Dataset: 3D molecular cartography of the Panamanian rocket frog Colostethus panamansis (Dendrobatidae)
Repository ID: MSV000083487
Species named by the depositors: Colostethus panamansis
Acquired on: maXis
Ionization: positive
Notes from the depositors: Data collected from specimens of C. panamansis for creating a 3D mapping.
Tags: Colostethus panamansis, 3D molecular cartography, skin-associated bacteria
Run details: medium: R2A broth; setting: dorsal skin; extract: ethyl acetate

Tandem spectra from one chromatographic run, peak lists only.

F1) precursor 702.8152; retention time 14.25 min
strong (>30%): 226.9515 362.9299
medium (5-30%): 140.0675 147.0034 158.9622 175.0296 207.1568 208.8986 211.0284 227.9498 242.9285 251.0322 287.0350 294.9523 313.9583 350.2134 403.2725 404.2691 432.9919 442.9611 587.5566 636.9758 655.4370 700.5236
weak (<5%): 140.0467 159.9656 235.9894 237.0461 244.9239 292.9503 306.8994 327.1059 361.0187 392.1876 481.2659 501.2588

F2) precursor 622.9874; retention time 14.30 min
strong (>30%): 477.9914 540.0031
medium (5-30%): 204.9712 216.9229 269.9365 287.9524 289.9372 331.9541 351.9581 353.9505 373.9638 393.9685 413.9818 415.9716 455.9888 457.9797 475.9931 478.9856 541.0086 558.0172 560.0220
weak (<5%): 245.9362 329.9624

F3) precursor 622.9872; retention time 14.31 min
strong (>30%): 477.9869 540.0061 558.0147
medium (5-30%): 269.9357 309.9488 331.9501 333.9481 336.9552 351.9634 353.9472 373.9632 393.9704 395.9673 413.9786 415.9693 455.9820 457.9863 475.9934 476.9883 541.0070
weak (<5%): 125.9928 292.9176 310.0176 349.9661 391.9800 559.0177

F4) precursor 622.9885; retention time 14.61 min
strong (>30%): 477.9876 540.0052 558.0159
medium (5-30%): 289.9413 329.9578 331.9539 351.9629 353.9549 393.9735 413.9784 415.9685 455.9856 457.9836 475.9921 478.9854 541.0102 559.0205
weak (<5%): 287.9464 352.9472 354.9401 373.9695 494.0074 602.0177

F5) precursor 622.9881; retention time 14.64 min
strong (>30%): 477.9905 540.0052
medium (5-30%): 289.9456 290.9279 331.9531 351.9586 393.9683 395.9641 413.9769 415.9749 455.9876 475.9930 478.9772 541.0093 558.0170
weak (<5%): 269.9386 329.9568 353.9517 373.9661 394.9684 494.0041 559.0227

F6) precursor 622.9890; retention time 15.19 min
strong (>30%): 477.9881 540.0061
medium (5-30%): 269.9368 289.9424 329.9586 331.9553 351.9582 353.9556 393.9702 413.9769 415.9708 455.9872 457.9858 475.9922 478.9932 541.0095 558.0154
weak (<5%): 245.9351 333.9487 349.9599 354.9375 395.9662

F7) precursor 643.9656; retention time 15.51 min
strong (>30%): 207.0075 213.9046 276.8924 307.0349 355.0563 371.9585 372.7538 406.0604 424.9914 426.7614 428.9597 454.7538 469.7625 474.9308 485.7692 492.7985 494.8846 498.8125 512.7314 528.8414 529.7578 540.0001 601.0150 602.0177 602.0489 638.0038

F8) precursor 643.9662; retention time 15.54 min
strong (>30%): 171.9492 177.0644 250.9162 288.8541 362.0272 408.8006 411.8179 413.8321 414.8068 424.5146 452.9173 476.3587 480.9963 482.7646 495.3600 570.7639 584.6653 599.7582 602.0157 608.7018 622.0344 626.9315 628.6848
medium (5-30%): 394.7939

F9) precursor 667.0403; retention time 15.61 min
strong (>30%): 622.0306
medium (5-30%): 540.0062 623.0406
weak (<5%): 450.8730 455.9859 477.9976 507.4630 624.0427

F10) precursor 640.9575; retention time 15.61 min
strong (>30%): 288.9204 299.7614 325.8718 329.9554 389.0131 396.8906 420.9537 433.3066 472.3409 501.2919 525.3665 533.7499 602.0299 619.9506
medium (5-30%): 296.0225 386.1678 497.9083 510.7420 526.7318 547.7470 575.7091

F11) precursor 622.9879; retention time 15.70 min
strong (>30%): 477.9889 540.0047 558.0151
medium (5-30%): 289.9427 331.9543 351.9565 353.9545 373.9643 393.9680 413.9762 415.9730 455.9870 457.9848 475.9929 541.0115
weak (<5%): 478.9904

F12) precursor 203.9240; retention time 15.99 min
strong (>30%): 120.0472 149.9117 167.9173 168.9236 185.9276 186.9313
medium (5-30%): 134.0503 151.9087 158.9338 166.9438 168.9467 182.9024 183.9199 184.9528 185.0359 186.0484 187.0267 201.9423

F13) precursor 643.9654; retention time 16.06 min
strong (>30%): 385.8480 459.9106 489.8961 513.3793 521.9968 602.0225
medium (5-30%): 147.0733 229.9643 368.0442 454.7464 457.9878 463.8061 484.8760 489.0281 509.7853 513.1438 517.9453 582.8356 587.8510 599.9906

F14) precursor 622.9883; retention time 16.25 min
strong (>30%): 477.9889 540.0055 558.0154
medium (5-30%): 125.9907 289.9416 331.9533 351.9598 373.9656 393.9701 413.9796 415.9719 455.9888 457.9855 475.9931 541.0079
weak (<5%): 269.9343 290.9283 291.9377 333.9474 353.9555 395.9674 478.9893

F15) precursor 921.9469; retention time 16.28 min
strong (>30%): 129.0533 622.0316 644.0104 725.5660 746.8461 798.6456 873.6866
medium (5-30%): 301.1484 332.0325 468.8568 638.0027 724.6708 789.1262 793.6254 824.6767 826.6827 919.5146

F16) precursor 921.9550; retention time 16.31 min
strong (>30%): 484.7301 622.0287 687.0733 748.7167 767.6527
medium (5-30%): 785.5662 796.0208 821.8747 918.4042

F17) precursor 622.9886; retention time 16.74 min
strong (>30%): 477.9895 540.0057 558.0154
medium (5-30%): 269.9383 289.9415 291.9375 331.9544 351.9588 353.9541 393.9702 413.9767 415.9728 455.9876 457.9820 475.9920 478.9847 541.0089
weak (<5%): 290.9279 329.9577 333.9490 349.9663 373.9630

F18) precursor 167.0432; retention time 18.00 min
strong (>30%): 133.0137 151.0236
medium (5-30%): 95.9271 106.9829 115.0004 120.0863 121.0786 134.0148 136.9834 141.0048 149.0415 152.0255 156.9984
weak (<5%): 100.9145 102.9733 117.9906 123.0805 126.0685 135.0026 149.0670 163.8698

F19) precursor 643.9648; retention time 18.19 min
strong (>30%): 175.0300 249.0147 253.2128 295.1754 325.8557 326.0148 370.0263 385.2142 394.8876 398.7354 409.8930 410.7285 410.9755 438.9002 460.2655 491.7414 498.3575 498.4078 499.3717 501.2127 525.1210 526.6328 529.0507 539.9777 601.5132 601.9868 636.2595

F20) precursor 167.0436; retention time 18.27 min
strong (>30%): 107.0577 115.0027 133.0134 151.0244
medium (5-30%): 120.0788 152.0215

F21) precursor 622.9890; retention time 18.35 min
strong (>30%): 477.9877 540.0050
medium (5-30%): 289.9424 331.9530 351.9583 393.9698 413.9754 415.9707 455.9872 457.9834 475.9932 541.0095 558.0173
weak (<5%): 125.9923 245.9362 269.9353 290.9299 291.9382 311.9456 329.9563 333.9447 349.9611 353.9587 373.9622 395.9656 478.9897 559.0195

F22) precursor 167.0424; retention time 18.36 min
strong (>30%): 133.0177 151.0230 153.0226

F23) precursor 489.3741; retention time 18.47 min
strong (>30%): 444.3486 446.3451
medium (5-30%): 123.0834 134.0177 148.0529 177.0123 201.9039 202.0115 204.0298 211.0918 242.8530 293.2148 306.9589 322.1693 329.0968 367.1981 368.3132 369.2578 387.2624 387.2917 437.7668 445.3478
weak (<5%): 290.0936 317.0612 327.8766 444.4530 487.2415

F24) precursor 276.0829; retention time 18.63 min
strong (>30%): 203.0838 230.0961 232.1120 234.1514 248.1074 248.1495 274.2673
medium (5-30%): 130.0698 137.0916 163.0978 167.8829 200.0726 200.9739 201.0368 214.0720 218.1598 220.1135 221.1637 231.1051 233.1229 249.1168 250.1117 254.9169 257.1218

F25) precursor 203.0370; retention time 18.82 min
strong (>30%): 185.0416 186.0492
medium (5-30%): 109.0102 109.0679 116.0606 119.0729 128.0551 147.0936 155.9745 160.1086 171.0249 175.0942 184.0342 185.0749 187.0926
weak (<5%): 133.9768 142.9577 187.0309

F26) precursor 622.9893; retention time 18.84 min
strong (>30%): 477.9888 540.0063 558.0154
medium (5-30%): 287.9476 289.9422 331.9516 333.9522 351.9581 353.9569 393.9689 413.9758 415.9707 455.9859 457.9879 475.9949 478.9906 541.0093 559.0206
weak (<5%): 245.9388 269.9358 274.9329 290.9260 291.9366 311.9466 373.9635 395.9676

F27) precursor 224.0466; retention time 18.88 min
strong (>30%): 167.1100 190.9993 192.9982 207.0299 209.0104
medium (5-30%): 161.1076 170.2200 187.1138 192.0045 197.9691 210.0153

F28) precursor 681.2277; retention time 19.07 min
strong (>30%): 591.2751 635.2662
medium (5-30%): 111.0822 144.0497 152.1169 165.0536 170.0568 173.0830 181.0842 191.1409 195.0998 197.0827 232.9851 237.1440 265.1062 267.1258 276.1554 287.1501 293.1045 295.1229 307.2205 320.2245 321.1292 345.1535 363.1499 427.2541 442.1443 445.1876 451.2967 537.4606 545.2780 562.3953 590.2538 592.2844 601.1074 679.1525

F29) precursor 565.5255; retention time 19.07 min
strong (>30%): 282.2775 310.3076
medium (5-30%): 95.0845 109.0657 137.0928 161.1301 179.0646 211.1307 281.2980 283.2908 299.3142 309.3219 311.3123 312.3322 327.3344 328.3390 335.1693 413.2246 477.2180 507.2975 511.1631 519.2598 521.2630 527.4742 562.3531 563.2651 563.4243
weak (<5%): 116.0772 133.0910 155.1097 167.1642 195.0991 212.9894 253.1095 278.2374 291.9579

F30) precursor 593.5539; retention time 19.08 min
strong (>30%): 310.3091 327.3369
medium (5-30%): 219.0999 222.1147 309.3236 310.3775 311.3116
weak (<5%): 99.0450 115.0744 131.0093 179.0279 179.1122 201.1429 207.1364 209.0869 209.1616 236.0361 247.0918 248.1368 251.0907 265.1053 270.1953 282.2848 287.2368 295.1616 305.1764 321.2335 323.0898 328.3502 337.1247 339.0251 385.2812 405.2242 444.1935 465.2527 559.3334

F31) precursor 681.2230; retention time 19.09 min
strong (>30%): 591.2764 635.2643
medium (5-30%): 111.1118 124.0457 173.0811 181.0855 195.1041 237.1071 251.1316 291.0576 293.1252 296.1952 317.1780 317.2080 325.1543 336.0489 348.2260 353.2483 365.1628 369.0800 404.2591 409.2514 451.2003 473.2188 492.2369 495.2780 546.2802 546.8401 566.2422 591.3258 592.2928 592.3431 593.2808 636.2836 646.0981 663.4414

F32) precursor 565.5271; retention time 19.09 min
strong (>30%): 282.2754 310.3079
medium (5-30%): 162.9840 165.0930 171.0664 171.1175 184.8283 195.0701 197.0730 203.0498 205.1160 210.0925 269.1671 277.1499 281.2918 283.1116 283.2865 299.3089 301.1503 309.1264 309.2993 311.3242 312.3095 324.1433 327.3342 335.2142 353.8755 363.2206 385.2007 389.2023 427.3566 439.2981 462.1725 477.2041 521.2701 563.4056

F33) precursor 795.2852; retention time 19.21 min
strong (>30%): 157.9804 169.0819 222.0816 223.0987 224.9965 241.1531 253.1080 297.1886 310.0223 321.1584 323.1433 362.2365 391.0712 409.2009 444.6558 477.1837 703.3088 705.3500 749.3426
medium (5-30%): 229.0499 236.1004 242.1548 242.2790 287.1437 303.1539 319.2298 328.1200 337.2339 351.1754 491.2443 546.4811 603.3034 621.0311 644.4125 706.3464 752.9315

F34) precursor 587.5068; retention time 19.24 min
strong (>30%): 114.0638 131.0113 142.9341 177.1258 179.1025 203.1407 225.0874 259.1230 269.1406 315.1523 323.1485 337.2402 391.2050 476.0102 486.2265 523.3445 538.4211 552.3292 557.9985 584.2783 585.3486

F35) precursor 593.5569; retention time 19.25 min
strong (>30%): 310.3108
medium (5-30%): 309.3235 311.3126 327.3365
weak (<5%): 109.0635 125.1328 165.0926 167.0619 193.0828 221.1199 226.2408 229.0609 233.1148 248.9937 297.1265 328.3424 334.2506 337.2366 386.2409 575.5921

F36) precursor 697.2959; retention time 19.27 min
strong (>30%): 103.1200 131.0728 137.0564 155.0681 181.0822 183.0645 191.0877 211.0955 231.0551 254.8257 265.1382 266.0967 267.0838 274.0945 310.0509 312.1504 321.2281 331.0977 337.2387 362.0492 385.1886 394.3466 399.2694 414.1787 419.0040 423.2012 453.2638 459.4784 501.2879 537.2719 541.3118 651.4360 651.5151 652.3370 656.4585 675.5698

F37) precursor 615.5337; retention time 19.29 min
strong (>30%): 125.0619 161.1660 164.9195 167.0389 181.0483 181.0773 184.1155 197.0750 203.1283 214.1248 223.1238 233.0009 239.1143 248.1694 253.0842 267.1798 281.1335 291.1872 295.1077 295.2217 297.1839 319.2198 324.0837 333.2962 335.2169 359.0673 371.1746 373.2350 375.2097 409.4232 469.3121 485.2997 553.4673 560.9865 613.5096

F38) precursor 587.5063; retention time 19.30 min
strong (>30%): 111.0429 123.0419 131.0823 137.0888 165.0575 169.0488 185.1300 193.0806 195.0630 202.0482 214.1269 225.1114 245.0633 292.1946 305.2137 307.3184 322.3061 323.1242 323.2391 323.3341 393.1964 531.4680 558.0089 561.7039 584.3204 585.4789 585.5474
medium (5-30%): 171.1107 237.1113 243.1667 262.1323 276.1263 325.1205 338.0997 347.3234 367.1755

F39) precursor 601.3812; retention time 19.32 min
strong (>30%): 182.0493
medium (5-30%): 184.0481 194.0475 250.1084 533.3630 534.3688 601.3839
weak (<5%): 100.0781 111.0791 119.0374 137.0504 165.0236 167.0251 181.1178 183.0496 194.0895 195.0983 196.0611 211.0556 245.0094 279.1275 285.1324 292.1453 293.1446 335.2946 335.3349 339.1815 339.2602 352.3139 377.1630 427.3007 516.3397 517.3366 598.5304 599.3349 599.5344

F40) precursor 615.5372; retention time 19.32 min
strong (>30%): 123.0368 151.1084 155.0696 161.1355 181.0497 195.0981 207.1384 238.1018 242.2243 243.1701 251.1316 303.0647 304.2756 329.6777 339.1235 339.1774 355.6704 373.1494 373.2103 383.2163 403.3249 450.7780 504.8573 527.1482 540.0068 613.3027 613.3824 613.5850
